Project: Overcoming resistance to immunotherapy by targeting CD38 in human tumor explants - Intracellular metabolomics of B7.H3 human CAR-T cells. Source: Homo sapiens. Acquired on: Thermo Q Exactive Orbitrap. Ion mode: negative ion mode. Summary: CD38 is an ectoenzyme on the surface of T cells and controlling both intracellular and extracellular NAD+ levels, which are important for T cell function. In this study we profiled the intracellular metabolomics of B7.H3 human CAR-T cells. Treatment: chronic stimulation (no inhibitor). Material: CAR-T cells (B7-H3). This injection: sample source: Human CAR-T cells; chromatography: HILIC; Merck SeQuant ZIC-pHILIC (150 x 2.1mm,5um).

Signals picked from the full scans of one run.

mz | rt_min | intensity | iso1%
116.025 | 4.80 | 1.4e5 | -
221.066 | 4.84 | 9.1e5 | -
171.030 | 4.84 | 7.1e5 | -
529.094 | 4.84 | 2.5e5 | -
136.999 | 4.84 | 1.6e5 | -
214.091 | 4.84 | 1.6e5 | -
242.030 | 4.86 | 4.5e5 | -
243.061 | 4.86 | 3.3e5 | -
141.019 | 4.86 | 3.1e5 | -
442.079 | 4.86 | 2.9e5 | -
561.121 | 4.86 | 2.1e5 | -
229.134 | 4.86 | 1.7e5 | -
215.019 | 4.86 | 1.5e5 | -
153.030 | 4.88 | 8.9e5 | -
254.078 | 4.88 | 6.3e5 | -
571.105 | 4.88 | 1.5e5 | -
156.075 | 4.89 | 6.1e5 | -
111.020 | 4.89 | 3.9e5 | -
409.025 | 4.91 | 3.0e5 | -
308.115 | 4.91 | 2.1e5 | -
228.098 | 4.91 | 1.8e5 | -
94.977 | 4.91 | 1.6e5 | -
284.041 | 4.95 | 3.3e5 | -
156.030 | 4.95 | 2.4e5 | -
271.045 | 4.95 | 1.9e5 | -
319.067 | 4.95 | 1.6e5 | -
173.009 | 5.05 | 8.4e5 | -
197.009 | 5.05 | 5.5e5 | -
317.051 | 5.05 | 3.3e5 | -
127.040 | 5.05 | 2.0e5 | -
268.046 | 5.05 | 1.5e5 | -
258.061 | 5.07 | 6.0e5 | 13
283.057 | 5.07 | 1.6e5 | -
185.093 | 5.09 | 9.5e5 | 9
232.924 | 5.11 | 1.2e6 | -
145.052 | 5.11 | 1.1e6 | -
121.052 | 5.11 | 1.0e6 | -
163.062 | 5.11 | 8.9e5 | -
171.067 | 5.11 | 7.6e5 | -
148.051 | 5.11 | 7.6e5 | -
169.062 | 5.11 | 6.9e5 | -
133.052 | 5.11 | 6.5e5 | -
118.041 | 5.11 | 6.2e5 | -
155.046 | 5.11 | 5.5e5 | -
175.062 | 5.11 | 4.9e5 | -
130.041 | 5.11 | 4.9e5 | -
159.067 | 5.11 | 4.8e5 | -
345.063 | 5.11 | 4.4e5 | -
147.067 | 5.11 | 4.3e5 | -
370.868 | 5.11 | 4.2e5 | -
292.891 | 5.11 | 4.1e5 | -
162.067 | 5.11 | 3.6e5 | -
177.078 | 5.11 | 3.6e5 | -
187.062 | 5.11 | 3.4e5 | -
166.018 | 5.11 | 3.3e5 | -
160.051 | 5.11 | 3.0e5 | -
216.088 | 5.11 | 2.9e5 | -
310.902 | 5.11 | 2.8e5 | -
200.094 | 5.11 | 2.6e5 | -
194.939 | 5.11 | 2.5e5 | -
146.072 | 5.11 | 2.1e5 | -
233.924 | 5.11 | 1.9e5 | -
178.062 | 5.11 | 1.7e5 | -
430.835 | 5.11 | 1.7e5 | -
181.050 | 5.11 | 1.7e5 | -
201.088 | 5.11 | 1.7e5 | -
190.073 | 5.11 | 1.6e5 | -
213.051 | 5.11 | 1.6e5 | -
191.093 | 5.11 | 1.5e5 | -
188.056 | 5.11 | 1.4e5 | -
205.073 | 5.11 | 1.4e5 | -
333.056 | 5.15 | 1.9e5 | -
271.104 | 5.15 | 1.8e5 | -
413.083 | 5.17 | 1.2e6 | -
273.072 | 5.17 | 9.6e5 | -
327.996 | 5.17 | 4.4e5 | -
88.040 | 5.17 | 3.3e5 | -
100.040 | 5.17 | 3.3e5 | -
207.044 | 5.17 | 3.1e5 | -
293.051 | 5.17 | 2.5e5 | -
250.019 | 5.19 | 2.6e5 | -
299.040 | 5.19 | 1.8e5 | -
289.104 | 5.21 | 2.5e5 | -
132.056 | 5.22 | 1.3e6 | -
121.052 | 5.22 | 7.4e5 | -
310.902 | 5.22 | 2.3e5 | -
228.089 | 5.22 | 1.7e5 | -
116.040 | 5.24 | 2.0e5 | -
132.996 | 5.24 | 1.9e5 | -
244.026 | 5.24 | 1.6e5 | -
100.985 | 5.26 | 1.1e6 | -
117.036 | 5.26 | 8.4e5 | -
135.031 | 5.26 | 5.7e5 | -
263.051 | 5.26 | 1.8e5 | -
195.013 | 5.26 | 1.4e5 | -
98.025 | 5.28 | 1.1e6 | -
84.045 | 5.28 | 4.0e5 | -
327.046 | 5.28 | 2.8e5 | -
214.035 | 5.28 | 1.4e5 | -
160.061 | 5.28 | 1.4e5 | -
